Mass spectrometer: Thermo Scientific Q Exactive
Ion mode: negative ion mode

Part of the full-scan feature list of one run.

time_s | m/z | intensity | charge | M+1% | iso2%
448 | 134.895 | 3.0e6 | - | - | -
448 | 132.012 | 1.7e6 | 1 | 5 | 6
448 | 208.986 | 1.1e6 | 1 | 8 | 36
448 | 306.058 | 5.2e6 | 1 | 10 | 2
449 | 197.808 | 4.4e6 | - | - | -
449 | 199.805 | 2.1e6 | 1 | 3 | -
450 | 326.110 | 7.1e6 | - | - | -
450 | 134.047 | 7.0e6 | - | - | -
450 | 195.811 | 3.4e6 | - | - | -
452 | 329.085 | 2.6e6 | - | - | -
454 | 106.041 | 1.1e6 | - | - | -
464 | 89.024 | 1.1e7 | 1 | 4 | -
464 | 157.036 | 2.8e6 | 1 | 5 | -
468 | 103.040 | 9.2e6 | - | - | -
469 | 189.040 | 1.9e6 | 1 | 8 | 2
490 | 281.099 | 3.1e6 | 1 | 10 | -
490 | 218.103 | 1.4e7 | - | - | -
492 | 219.106 | 1.4e6 | - | - | -
513 | 349.080 | 1.5e6 | - | - | -
515 | 156.991 | 1.1e6 | - | - | -
519 | 142.020 | 1.0e6 | - | - | -
520 | 203.082 | 7.9e6 | - | - | -
520 | 582.199 | 2.0e6 | - | - | -
521 | 217.003 | 1.3e6 | - | - | -
522 | 164.072 | 4.6e7 | - | - | -
522 | 141.017 | 2.2e7 | - | - | -
522 | 147.045 | 1.2e6 | - | - | -
523 | 165.075 | 4.5e6 | - | - | -
526 | 75.008 | 1.2e6 | 1 | 3 | -
529 | 128.035 | 2.0e7 | - | - | -
529 | 121.029 | 2.5e6 | - | - | -
529 | 106.041 | 1.3e6 | 1 | 5 | -
530 | 338.048 | 2.5e6 | - | - | -
530 | 129.039 | 1.2e6 | - | - | -
530 | 231.098 | 1.0e6 | 1 | 10 | -
531 | 360.071 | 6.0e6 | - | - | -
531 | 337.044 | 2.2e7 | - | - | -
531 | 237.091 | 5.6e6 | 1 | 8 | 5
531 | 187.072 | 3.4e6 | - | - | -
531 | 305.045 | 1.5e6 | - | - | -
531 | 216.099 | 1.1e6 | - | - | -
535 | 134.895 | 1.9e6 | - | - | -
542 | 130.039 | 1.4e6 | - | - | -
547 | 112.986 | 1.4e6 | - | - | -
550 | 119.017 | 1.4e6 | - | - | -
551 | 130.087 | 1.7e8 | - | - | -
551 | 212.090 | 1.9e6 | - | - | -
553 | 131.090 | 1.2e7 | 1 | 3 | -
554 | 130.135 | 1.5e6 | 1 | 7 | -
556 | 130.040 | 1.4e6 | - | - | -
561 | 130.135 | 1.2e6 | - | - | -
562 | 106.041 | 1.0e6 | 1 | 4 | -
564 | 119.017 | 1.1e6 | - | - | -
565 | 130.040 | 1.0e6 | - | - | -
570 | 119.017 | 1.1e6 | - | - | -
578 | 130.039 | 1.0e6 | 1 | 7 | -
580 | 130.135 | 1.1e6 | 1 | 7 | -
583 | 130.039 | 1.1e6 | 1 | 7 | -
584 | 105.989 | 4.7e6 | - | - | -
584 | 146.966 | 5.5e6 | - | - | -
584 | 130.135 | 1.0e6 | 1 | 6 | -
596 | 128.035 | 4.6e6 | - | - | -
600 | 148.044 | 7.0e6 | 1 | 6 | -
616 | 176.093 | 8.6e6 | - | - | -
618 | 217.003 | 1.5e6 | - | - | -
619 | 156.991 | 1.0e6 | - | - | -
621 | 201.025 | 3.0e6 | - | - | -
626 | 360.071 | 4.1e6 | 1 | 12 | -
626 | 128.035 | 3.5e6 | 1 | 6 | -
627 | 337.044 | 1.6e7 | 1 | 11 | 2
629 | 237.091 | 6.2e6 | 1 | 9 | 4
629 | 99.006 | 1.2e6 | - | - | -
629 | 187.072 | 4.1e6 | 1 | 9 | 2
630 | 305.045 | 1.5e7 | 1 | 11 | -
630 | 216.099 | 1.7e6 | 1 | 9 | -
633 | 106.041 | 1.2e6 | 1 | 5 | -
634 | 180.066 | 1.5e7 | - | - | -
635 | 96.970 | 1.3e6 | - | - | -
638 | 119.017 | 1.1e6 | - | - | -
638 | 165.019 | 3.1e6 | - | - | -
638 | 124.051 | 1.3e6 | - | - | -
639 | 135.030 | 1.0e6 | 1 | 6 | -
639 | 304.061 | 1.6e6 | - | - | -
639 | 123.964 | 1.4e6 | - | - | -
641 | 265.083 | 4.1e6 | 1 | 13 | -
641 | 159.030 | 2.0e6 | - | - | -
641 | 181.070 | 1.5e6 | - | - | -
642 | 249.022 | 2.1e7 | 1 | 4 | 9
642 | 271.004 | 2.9e6 | - | - | -
642 | 125.007 | 2.8e6 | - | - | -
642 | 206.010 | 1.4e6 | - | - | -
643 | 124.007 | 3.4e8 | 1 | 2 | 5
643 | 79.957 | 4.3e6 | - | - | -
643 | 499.051 | 2.4e6 | 1 | 11 | 17
644 | 125.004 | 1.2e6 | - | - | -
644 | 362.102 | 1.3e6 | - | - | -
645 | 106.041 | 1.5e6 | 1 | 6 | -
646 | 224.023 | 2.1e6 | 1 | 7 | 5
646 | 119.017 | 1.1e6 | 1 | 4 | -
648 | 119.976 | 3.3e6 | - | - | -
650 | 184.025 | 1.4e6 | 1 | 8 | -
651 | 119.017 | 1.4e6 | - | - | -
651 | 140.035 | 1.3e6 | 1 | 8 | -
658 | 106.041 | 1.1e6 | - | - | -
659 | 146.966 | 3.8e6 | - | - | -
659 | 116.072 | 9.3e7 | 1 | 6 | -
659 | 119.017 | 1.4e6 | 1 | 4 | -
660 | 182.009 | 2.2e6 | 1 | 9 | -
660 | 138.020 | 1.7e6 | - | - | -
661 | 94.030 | 1.2e6 | - | - | -
662 | 145.014 | 1.1e7 | 1 | 5 | -
666 | 348.087 | 1.2e6 | 1 | 13 | 4
667 | 119.017 | 1.4e6 | - | - | -
668 | 245.043 | 1.1e7 | 1 | 7 | 2
680 | 115.004 | 9.2e6 | 1 | 5 | 1
680 | 376.066 | 2.0e6 | - | - | -
693 | 119.017 | 1.1e6 | - | - | -
697 | 195.051 | 9.2e6 | 1 | 6 | -
697 | 119.017 | 1.0e6 | - | - | -
699 | 106.041 | 1.1e6 | 1 | 3 | -
699 | 85.029 | 1.1e6 | - | - | -
700 | 113.024 | 9.2e6 | - | - | -
700 | 143.035 | 4.4e6 | 1 | 7 | -
700 | 179.056 | 8.0e7 | - | - | -
700 | 89.024 | 1.4e7 | - | - | -
700 | 359.119 | 1.2e7 | 1 | 14 | -
700 | 71.013 | 6.7e6 | 1 | 4 | -
700 | 240.080 | 4.6e6 | 1 | 19 | -
700 | 243.055 | 1.3e6 | - | - | -
701 | 149.045 | 1.4e6 | - | - | -
702 | 181.060 | 1.0e6 | - | - | -
702 | 101.024 | 5.3e6 | - | - | -
703 | 131.035 | 2.6e6 | 1 | 6 | -
703 | 239.077 | 5.2e7 | - | - | -
703 | 242.051 | 1.9e7 | - | - | -
703 | 119.035 | 1.3e7 | - | - | -
703 | 161.045 | 7.5e6 | - | - | -
703 | 180.059 | 5.5e6 | - | - | -
704 | 367.105 | 1.1e6 | 1 | 16 | -
705 | 87.009 | 1.7e6 | - | - | -
706 | 188.056 | 9.4e6 | - | - | -
708 | 215.033 | 3.6e7 | 1 | 7 | 32
708 | 96.970 | 1.0e6 | - | - | -
711 | 117.019 | 7.3e6 | 1 | 5 | -
713 | 251.070 | 2.8e6 | 1 | 8 | -
714 | 85.999 | 2.7e6 | 1 | 2 | -
720 | 188.056 | 9.3e6 | 1 | 8 | -
723 | 102.056 | 1.1e6 | 1 | 5 | -
731 | 134.895 | 2.7e6 | - | - | -
732 | 146.966 | 3.9e6 | - | - | -
734 | 147.030 | 1.9e6 | - | - | -
747 | 138.020 | 2.3e6 | - | - | -
747 | 94.030 | 2.0e6 | 1 | 6 | -
747 | 182.009 | 3.7e6 | - | - | -
749 | 119.017 | 1.2e6 | - | - | -
758 | 152.002 | 2.0e6 | - | - | -
766 | 99.006 | 1.1e6 | - | - | -
768 | 320.092 | 2.6e6 | 1 | 11 | 1
772 | 108.013 | 1.1e6 | - | - | -
775 | 115.004 | 5.0e6 | - | - | -
775 | 164.039 | 1.8e6 | - | - | -
775 | 133.014 | 7.4e7 | 1 | 5 | 1
775 | 193.035 | 2.2e6 | - | - | -
776 | 119.017 | 1.0e6 | - | - | -
776 | 118.051 | 2.6e7 | - | - | -
776 | 88.040 | 1.7e6 | 1 | 5 | -
777 | 119.054 | 1.2e6 | 1 | 16 | -
784 | 146.046 | 9.0e7 | 1 | 6 | 1
784 | 288.120 | 1.6e7 | 1 | 12 | 1
784 | 102.056 | 8.8e6 | 1 | 5 | -
784 | 128.035 | 7.7e6 | 1 | 5 | 1
784 | 168.028 | 1.2e6 | 1 | 8 | -
785 | 306.076 | 7.3e7 | 1 | 11 | 4
785 | 304.061 | 2.0e6 | 1 | 11 | -
785 | 328.058 | 1.6e6 | 1 | 11 | 4
789 | 173.056 | 1.6e6 | 1 | 8 | -
789 | 219.562 | 1.1e6 | 2 | 28 | -
790 | 75.008 | 1.2e6 | - | - | -
794 | 606.074 | 7.0e6 | 1 | 19 | 5
794 | 160.061 | 3.5e6 | 1 | 6 | -
794 | 302.533 | 2.4e6 | 1 | 5 | -
794 | 166.014 | 1.5e6 | 1 | 8 | -
794 | 98.025 | 1.4e6 | 1 | 5 | -
794 | 404.044 | 1.4e6 | 1 | 12 | -
794 | 145.117 | 1.0e6 | 1 | 4 | -
796 | 145.062 | 1.6e8 | 1 | 6 | 1
796 | 127.051 | 7.9e6 | 1 | 5 | 5
796 | 227.065 | 1.4e6 | 1 | 8 | -
796 | 146.059 | 1.2e6 | 1 | 4 | -
796 | 243.029 | 1.2e6 | - | - | -
797 | 96.960 | 8.3e7 | 1 | 0 | 4
797 | 74.024 | 1.4e7 | 1 | 2 | -
797 | 194.927 | 2.3e6 | - | - | -
799 | 321.087 | 5.8e6 | 1 | 10 | 4
799 | 173.009 | 4.1e6 | 1 | 7 | -
799 | 129.019 | 1.1e6 | - | - | -
800 | 304.115 | 3.5e6 | 1 | 13 | -
800 | 613.140 | 1.1e6 | 1 | 22 | 6
802 | 104.035 | 1.9e7 | 1 | 3 | -
802 | 565.047 | 7.5e6 | 1 | 17 | 5
802 | 132.030 | 7.4e6 | 1 | 5 | 1
804 | 346.056 | 3.3e6 | 1 | 10 | -
804 | 354.061 | 2.4e6 | 1 | 10 | 4
807 | 171.006 | 5.7e6 | 1 | 3 | -
807 | 110.985 | 3.0e6 | - | - | -
811 | 214.048 | 2.1e7 | 1 | 6 | 1
811 | 323.028 | 4.0e6 | 1 | 10 | 2
811 | 300.049 | 2.8e6 | 1 | 9 | 2
811 | 338.066 | 1.6e6 | 1 | 10 | 4
813 | 316.117 | 1.1e7 | 1 | 10 | 2
813 | 174.088 | 3.2e6 | 1 | 7 | -
813 | 242.080 | 2.7e6 | 1 | 7 | -
813 | 318.096 | 1.4e6 | 1 | 10 | -
814 | 662.102 | 6.2e6 | 1 | 23 | 6
814 | 131.083 | 2.4e6 | 1 | 7 | -
814 | 166.975 | 2.0e6 | 1 | 3 | -
816 | 337.082 | 2.9e6 | 1 | 11 | 4
817 | 99.006 | 1.1e6 | - | - | -
821 | 273.002 | 9.6e6 | 1 | 7 | 2
821 | 426.022 | 7.4e6 | 1 | 10 | 3
821 | 116.929 | 2.3e6 | - | - | -
821 | 275.125 | 2.2e6 | 1 | 11 | -
821 | 445.053 | 1.2e6 | 1 | 13 | -
823 | 667.064 | 1.3e7 | 1 | 26 | 47
823 | 611.145 | 1.2e7 | 1 | 23 | 8
823 | 333.029 | 6.4e6 | 2 | 24 | -
823 | 305.069 | 3.8e6 | 2 | 23 | -
823 | 334.026 | 2.9e6 | 2 | 31 | -
823 | 587.979 | 2.4e6 | 1 | 26 | 14
823 | 201.025 | 2.3e6 | 1 | 10 | 13
823 | 742.068 | 1.7e6 | 1 | 26 | -
823 | 671.057 | 1.2e6 | 1 | 23 | 20
823 | 402.995 | 1.2e6 | 1 | 9 | -
823 | 217.003 | 1.1e6 | 1 | 7 | -
824 | 191.020 | 2.2e7 | 1 | 7 | 1
824 | 505.988 | 2.0e7 | 1 | 11 | 3
824 | 259.022 | 1.3e7 | 1 | 7 | 2
824 | 293.486 | 2.8e6 | 2 | 25 | -
824 | 263.475 | 2.4e6 | 2 | 22 | -
824 | 184.985 | 2.3e6 | 1 | 4 | -
824 | 111.009 | 1.3e6 | - | - | -
824 | 252.490 | 1.3e6 | 1 | 4 | -
826 | 482.961 | 2.7e6 | 1 | 10 | 3
826 | 97.000 | 1.4e6 | - | - | -
828 | 356.999 | 2.0e6 | 1 | 9 | 6
828 | 603.965 | 2.0e6 | 1 | 14 | -
828 | 312.464 | 1.4e6 | 2 | 27 | -
831 | 179.056 | 4.4e6 | 1 | 7 | -
831 | 239.077 | 4.0e6 | 1 | 9 | -
833 | 96.939 | 4.4e6 | - | - | -
833 | 178.972 | 3.2e6 | 1 | 3 | -
833 | 158.925 | 3.1e6 | - | - | -
833 | 196.895 | 2.8e6 | - | - | -
833 | 97.001 | 2.5e6 | - | - | -
833 | 174.947 | 2.5e6 | - | - | -
833 | 277.033 | 1.5e6 | - | - | -
834 | 96.970 | 4.2e8 | 1 | 0 | 1
834 | 194.946 | 1.1e8 | 1 | 0 | 2
834 | 78.959 | 7.6e7 | 1 | 0 | 1
834 | 176.936 | 4.5e7 | 1 | 0 | 1
834 | 292.923 | 3.9e7 | 1 | 0 | 3
834 | 390.900 | 1.1e7 | 1 | 1 | 4
834 | 488.877 | 4.1e6 | - | - | -
834 | 156.991 | 3.8e6 | 1 | 3 | 1
834 | 314.905 | 2.3e6 | - | - | -
834 | 586.854 | 1.6e6 | - | - | -
834 | 132.946 | 1.3e6 | - | - | -
836 | 216.928 | 3.6e6 | - | - | -
836 | 412.882 | 1.6e6 | - | - | -
838 | 97.000 | 4.5e6 | - | - | -
839 | 521.983 | 1.4e6 | 1 | 13 | -
845 | 85.999 | 1.2e6 | - | - | -
845 | 118.051 | 1.1e6 | - | - | -
846 | 211.001 | 1.7e6 | 1 | 6 | -
848 | 140.012 | 1.5e6 | - | - | -
852 | 96.961 | 1.0e6 | - | - | -
862 | 112.986 | 1.1e6 | - | - | -
864 | 280.035 | 3.5e6 | 1 | 6 | 2
866 | 242.080 | 1.6e7 | 1 | 8 | 1
866 | 168.043 | 6.2e6 | 1 | 4 | 1
867 | 244.059 | 1.1e6 | 1 | 7 | -
904 | 119.017 | 1.9e6 | - | - | -
910 | 134.895 | 2.8e6 | - | - | -
910 | 132.946 | 1.0e6 | - | - | -
913 | 94.981 | 6.6e6 | - | - | -
952 | 196.895 | 1.8e6 | - | - | -
963 | 292.923 | 1.4e6 | - | - | -
989 | 232.902 | 1.1e6 | - | - | -
990 | 75.008 | 1.1e6 | - | - | -
992 | 158.970 | 4.3e6 | 1 | 4 | -
992 | 114.980 | 2.5e6 | - | - | -
992 | 137.996 | 1.4e6 | - | - | -
993 | 254.968 | 2.3e6 | 1 | 7 | 16
994 | 156.991 | 1.1e8 | 1 | 4 | 8
994 | 220.887 | 1.2e6 | - | - | -
995 | 236.918 | 1.3e6 | - | - | -
996 | 278.929 | 2.7e6 | - | - | -
996 | 294.960 | 1.7e6 | 1 | 8 | 17
996 | 276.949 | 1.6e6 | - | - | -
996 | 140.962 | 1.2e6 | - | - | -
997 | 196.983 | 3.4e6 | 1 | 5 | -
997 | 220.944 | 2.3e6 | - | - | -
997 | 119.017 | 1.8e6 | - | - | -
998 | 360.932 | 1.5e6 | 1 | 10 | -
998 | 262.955 | 6.3e6 | - | - | -
998 | 336.971 | 1.9e6 | 1 | 12 | -
998 | 176.983 | 1.8e6 | - | - | -
998 | 286.916 | 1.0e6 | - | - | -
999 | 238.994 | 1.1e7 | 1 | 8 | 8
999 | 119.017 | 2.0e6 | - | - | -
999 | 298.931 | 1.8e6 | 1 | 5 | 7
999 | 376.963 | 1.4e6 | 1 | 11 | 16
999 | 146.966 | 1.9e6 | - | - | -
999 | 302.947 | 1.8e6 | 1 | 8 | -
999 | 116.973 | 1.4e6 | - | - | -
999 | 154.062 | 1.2e6 | - | - | -
999 | 418.974 | 1.1e6 | 1 | 9 | 16
999 | 178.972 | 9.1e6 | - | - | -
1000 | 278.986 | 6.4e6 | - | - | -
1000 | 344.958 | 3.8e6 | 1 | 8 | 7
1000 | 119.017 | 3.1e6 | - | - | -
1000 | 204.970 | 3.3e6 | - | - | -
1000 | 154.062 | 1.4e6 | - | - | -
1000 | 116.973 | 1.3e6 | - | - | -
1001 | 141.070 | 5.6e6 | - | - | -
1001 | 130.087 | 1.2e6 | - | - | -
1002 | 384.951 | 1.1e6 | - | - | -
1002 | 140.963 | 5.7e6 | - | - | -
1002 | 286.973 | 2.9e6 | - | - | -
1002 | 200.954 | 1.0e6 | - | - | -
1003 | 246.981 | 1.2e7 | 1 | 6 | 2
1003 | 360.989 | 6.1e6 | 1 | 9 | -
1003 | 106.041 | 1.5e6 | - | - | -
1004 | 426.961 | 3.0e6 | - | - | -
1004 | 89.024 | 1.5e6 | - | - | -
1004 | 260.975 | 4.4e6 | - | - | -
1005 | 119.017 | 8.0e6 | - | - | -
1005 | 89.024 | 1.4e6 | - | - | -
1005 | 143.991 | 4.0e6 | - | - | -
1005 | 122.022 | 2.0e6 | - | - | -
1005 | 106.041 | 1.5e6 | - | - | -
1006 | 99.006 | 2.4e7 | 1 | 3 | -
1006 | 179.038 | 8.9e6 | 1 | 6 | 4
1006 | 508.964 | 2.2e6 | - | - | -
1006 | 140.963 | 8.5e6 | - | - | -
1007 | 282.957 | 4.3e6 | - | - | -
1007 | 106.041 | 1.5e6 | - | - | -
1008 | 368.976 | 2.7e6 | - | - | -
1008 | 328.984 | 9.8e6 | - | - | -
1008 | 141.071 | 8.0e6 | - | - | -
1008 | 450.980 | 2.0e6 | - | - | -
1009 | 224.999 | 1.5e6 | - | - | -
1010 | 119.017 | 5.8e6 | - | - | -
1010 | 182.013 | 1.6e6 | - | - | -
1010 | 141.073 | 1.3e6 | - | - | -
1011 | 142.996 | 6.6e6 | - | - | -
1011 | 116.973 | 1.2e6 | - | - | -
1012 | 181.009 | 3.4e7 | - | - | -
1012 | 364.961 | 3.1e6 | 1 | 10 | -
1012 | 342.979 | 1.2e6 | - | - | -
1012 | 568.985 | 1.0e6 | - | - | -
1013 | 78.959 | 1.4e6 | - | - | -
1013 | 532.982 | 1.8e6 | - | - | -
1015 | 131.083 | 1.5e6 | - | - | -
1015 | 119.017 | 4.1e6 | - | - | -
1016 | 140.966 | 2.3e6 | - | - | -
1016 | 140.963 | 1.0e7 | - | - | -
1016 | 127.001 | 5.3e6 | - | - | -
1016 | 213.086 | 1.4e6 | - | - | -
1017 | 696.988 | 1.3e6 | - | - | -
1018 | 78.959 | 1.2e6 | - | - | -
1019 | 141.071 | 9.5e6 | - | - | -
1019 | 141.068 | 1.7e6 | - | - | -
1019 | 680.958 | 1.5e6 | - | - | -
1020 | 209.004 | 1.2e6 | - | - | -
1021 | 762.960 | 1.2e6 | 1 | 26 | -
1021 | 410.987 | 1.2e7 | - | - | -
1021 | 614.985 | 1.4e6 | - | - | -
1022 | 142.996 | 5.8e6 | - | - | -
1022 | 180.088 | 1.5e6 | - | - | -
1022 | 263.012 | 3.4e7 | - | - | -
1022 | 119.017 | 3.9e6 | - | - | -
1022 | 222.910 | 1.5e6 | - | - | -
1022 | 106.041 | 1.3e6 | - | - | -
1023 | 305.195 | 1.3e6 | - | - | -
1023 | 545.972 | 1.2e6 | - | - | -
1024 | 658.975 | 1.2e6 | - | - | -
1024 | 500.977 | 1.2e6 | - | - | -
1024 | 492.990 | 1.1e7 | - | - | -
1024 | 586.974 | 1.5e6 | - | - | -
1025 | 140.965 | 4.2e6 | - | - | -
1026 | 140.963 | 1.1e7 | - | - | -
1028 | 553.988 | 1.3e6 | 1 | 40 | -
1029 | 446.964 | 2.0e6 | - | - | -
1030 | 844.963 | 1.4e6 | - | - | -
1032 | 140.963 | 1.1e7 | - | - | -
1032 | 705.985 | 1.2e6 | - | - | -
1032 | 493.994 | 1.3e6 | - | - | -
1033 | 411.991 | 1.4e6 | - | - | -
1034 | 428.022 | 2.0e6 | - | - | -
